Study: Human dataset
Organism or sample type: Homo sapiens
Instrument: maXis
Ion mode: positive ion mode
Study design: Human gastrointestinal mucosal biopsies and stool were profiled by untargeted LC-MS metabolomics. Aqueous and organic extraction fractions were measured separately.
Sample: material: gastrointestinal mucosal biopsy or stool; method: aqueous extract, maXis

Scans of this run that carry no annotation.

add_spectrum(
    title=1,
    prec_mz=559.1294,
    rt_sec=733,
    mz=np.array([559.1291, 324.1139, 387.2240, 223.9610, 553.1186, 386.8324, 454.3096, 277.2599, 107.9713, 144.0769, 274.9022, 478.3361, 124.0785, 350.7190, 224.0581, 394.0248, 557.3251, 557.4363, 225.0537, 235.7855, 503.4371, 273.9856, 183.9288, 210.8570, 349.2818, 356.0652, 454.3393, 167.1089]),
    ab=np.array([1.000, 0.183, 0.175, 0.162, 0.162, 0.160, 0.157, 0.155, 0.150, 0.150, 0.150, 0.150, 0.147, 0.147, 0.145, 0.145, 0.145, 0.145, 0.142, 0.142, 0.142, 0.137, 0.135, 0.135, 0.135, 0.135, 0.135, 0.132])
)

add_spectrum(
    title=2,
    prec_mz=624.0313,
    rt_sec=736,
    mz=np.array([622.0278, 540.0050]),
    ab=np.array([1.000, 0.133])
)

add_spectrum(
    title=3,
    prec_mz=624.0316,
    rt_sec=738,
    mz=np.array([622.0281, 540.0042, 477.9898, 558.0147]),
    ab=np.array([1.000, 0.108, 0.065, 0.043])
)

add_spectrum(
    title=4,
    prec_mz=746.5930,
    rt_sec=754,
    mz=np.array([184.0712, 605.5491, 746.5953, 603.5212, 339.2943, 427.7517, 604.5505, 384.9638, 636.0729, 161.0646, 233.9524, 310.2944, 185.0740, 462.0844, 285.8186, 688.5041, 210.8889, 265.2768, 607.5605, 151.0685, 634.0166, 95.0833, 239.0083, 311.3057, 337.2726, 714.7186, 267.2643, 377.1666]),
    ab=np.array([1.000, 0.165, 0.165, 0.158, 0.143, 0.138, 0.126, 0.121, 0.119, 0.117, 0.110, 0.108, 0.106, 0.106, 0.104, 0.104, 0.102, 0.102, 0.102, 0.100, 0.100, 0.099, 0.099, 0.099, 0.099, 0.099, 0.095, 0.095])
)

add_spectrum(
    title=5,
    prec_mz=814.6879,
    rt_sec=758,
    mz=np.array([184.0729, 207.9974, 633.5745, 605.5549, 185.0728, 607.5291, 627.5228, 629.5424, 125.0008, 631.5283, 812.5264, 87.0717, 267.2610, 706.8762, 98.9587, 495.8181, 368.3597, 611.3121, 85.9075, 340.7941, 630.5467, 397.2392, 811.5932, 631.5711, 578.4434, 330.2697, 755.4481, 186.0836]),
    ab=np.array([1.000, 0.200, 0.122, 0.100, 0.079, 0.079, 0.077, 0.077, 0.072, 0.070, 0.069, 0.067, 0.067, 0.065, 0.064, 0.062, 0.061, 0.061, 0.060, 0.060, 0.060, 0.058, 0.058, 0.057, 0.056, 0.055, 0.054, 0.053])
)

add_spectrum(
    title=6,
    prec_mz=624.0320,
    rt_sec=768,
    mz=np.array([622.0284, 540.0034, 477.9885, 558.0156, 393.9713]),
    ab=np.array([1.000, 0.140, 0.067, 0.050, 0.042])
)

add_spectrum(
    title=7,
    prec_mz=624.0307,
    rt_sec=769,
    mz=np.array([622.0283, 540.0052, 477.9895, 558.0145]),
    ab=np.array([1.000, 0.128, 0.047, 0.042])
)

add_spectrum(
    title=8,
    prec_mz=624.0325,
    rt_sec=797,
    mz=np.array([622.0289, 540.0057, 558.0154, 477.9879, 475.9916]),
    ab=np.array([1.000, 0.108, 0.055, 0.053, 0.045])
)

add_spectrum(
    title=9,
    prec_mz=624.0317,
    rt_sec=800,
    mz=np.array([622.0292, 540.0056, 477.9875, 558.0157]),
    ab=np.array([1.000, 0.106, 0.055, 0.046])
)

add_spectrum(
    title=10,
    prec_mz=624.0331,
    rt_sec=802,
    mz=np.array([622.0284, 540.0049, 477.9867, 558.0151]),
    ab=np.array([1.000, 0.142, 0.060, 0.050])
)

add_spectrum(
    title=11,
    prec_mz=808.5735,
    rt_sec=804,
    mz=np.array([184.0738, 185.0783, 146.9804, 207.9964, 806.5703, 606.5526, 239.2362, 601.5255, 603.5273, 625.4982, 346.7907, 415.3223, 686.9752, 626.5100, 264.2730, 695.8453, 104.1144, 495.3391, 608.2901, 153.1254, 259.0481, 121.0665, 288.2363, 745.5095, 104.0962, 623.4824, 627.5092, 263.2354]),
    ab=np.array([1.000, 0.144, 0.142, 0.099, 0.092, 0.088, 0.083, 0.079, 0.078, 0.077, 0.068, 0.066, 0.064, 0.060, 0.059, 0.059, 0.058, 0.058, 0.058, 0.057, 0.057, 0.056, 0.056, 0.056, 0.055, 0.055, 0.055, 0.054])
)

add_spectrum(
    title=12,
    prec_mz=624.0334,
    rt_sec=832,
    mz=np.array([622.0286, 540.0048, 477.9897, 558.0143]),
    ab=np.array([1.000, 0.159, 0.056, 0.051])
)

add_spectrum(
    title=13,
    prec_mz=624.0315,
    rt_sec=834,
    mz=np.array([622.0285, 540.0052, 477.9876, 558.0164]),
    ab=np.array([1.000, 0.132, 0.046, 0.041])
)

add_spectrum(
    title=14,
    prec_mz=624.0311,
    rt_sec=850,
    mz=np.array([622.0280, 540.0051, 558.0147, 477.9891]),
    ab=np.array([1.000, 0.126, 0.054, 0.047])
)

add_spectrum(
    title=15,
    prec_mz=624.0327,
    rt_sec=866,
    mz=np.array([622.0278, 540.0060, 477.9877, 393.9710]),
    ab=np.array([1.000, 0.119, 0.056, 0.051])
)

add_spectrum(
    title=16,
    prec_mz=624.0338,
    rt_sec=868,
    mz=np.array([622.0279, 540.0048, 477.9860]),
    ab=np.array([1.000, 0.139, 0.066])
)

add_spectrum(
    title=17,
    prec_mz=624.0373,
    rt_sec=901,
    mz=np.array([622.0290, 540.0036, 477.9882, 475.9881, 558.0173, 455.9819]),
    ab=np.array([1.000, 0.127, 0.084, 0.053, 0.047, 0.044])
)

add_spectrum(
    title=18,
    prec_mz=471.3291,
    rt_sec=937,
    mz=np.array([471.3286, 183.9670, 305.1698, 170.9646, 108.9665, 115.9623, 236.9854, 222.0416, 296.9205, 132.9907, 469.3164, 237.0099, 302.1249, 425.0853, 135.0027, 202.0446, 202.9849, 386.9937, 412.1410, 264.8037, 304.9960, 291.8837, 336.9808, 275.1502, 316.8854, 162.9928]),
    ab=np.array([1.000, 0.132, 0.118, 0.114, 0.111, 0.107, 0.103, 0.100, 0.091, 0.089, 0.089, 0.086, 0.086, 0.086, 0.078, 0.077, 0.075, 0.071, 0.071, 0.068, 0.068, 0.064, 0.064, 0.061, 0.057, 0.055])
)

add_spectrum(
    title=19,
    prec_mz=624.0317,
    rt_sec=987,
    mz=np.array([622.0287, 540.0048, 477.9887]),
    ab=np.array([1.000, 0.141, 0.060])
)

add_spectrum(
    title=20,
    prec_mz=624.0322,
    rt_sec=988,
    mz=np.array([622.0284, 540.0056, 558.0137, 477.9881]),
    ab=np.array([1.000, 0.124, 0.051, 0.044])
)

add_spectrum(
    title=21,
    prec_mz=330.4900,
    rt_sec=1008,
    mz=np.array([190.8716, 172.8607, 208.8817, 200.8663, 202.8692, 218.8664, 246.8606, 264.8749, 201.8632, 226.8922, 282.8831, 186.8572, 236.8760, 162.8742, 128.8710, 219.8959, 156.8631, 178.8733, 174.8672, 158.9330, 219.8746, 255.9212, 236.8457, 170.8763, 191.8731, 91.0647, 227.8929, 167.0496]),
    ab=np.array([1.000, 0.627, 0.410, 0.380, 0.318, 0.314, 0.290, 0.267, 0.264, 0.234, 0.229, 0.153, 0.144, 0.131, 0.126, 0.119, 0.110, 0.110, 0.106, 0.090, 0.088, 0.088, 0.087, 0.082, 0.082, 0.081, 0.081, 0.079])
)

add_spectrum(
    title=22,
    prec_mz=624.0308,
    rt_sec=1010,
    mz=np.array([622.0281, 540.0039, 477.9881]),
    ab=np.array([1.000, 0.120, 0.047])
)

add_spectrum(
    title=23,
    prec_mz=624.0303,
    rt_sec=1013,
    mz=np.array([622.0281, 540.0041, 477.9882]),
    ab=np.array([1.000, 0.118, 0.050])
)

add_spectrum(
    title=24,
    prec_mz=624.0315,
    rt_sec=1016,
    mz=np.array([622.0284, 540.0039, 477.9870]),
    ab=np.array([1.000, 0.102, 0.043])
)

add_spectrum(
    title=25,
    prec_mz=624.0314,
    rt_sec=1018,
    mz=np.array([622.0281, 540.0042, 477.9887]),
    ab=np.array([1.000, 0.107, 0.050])
)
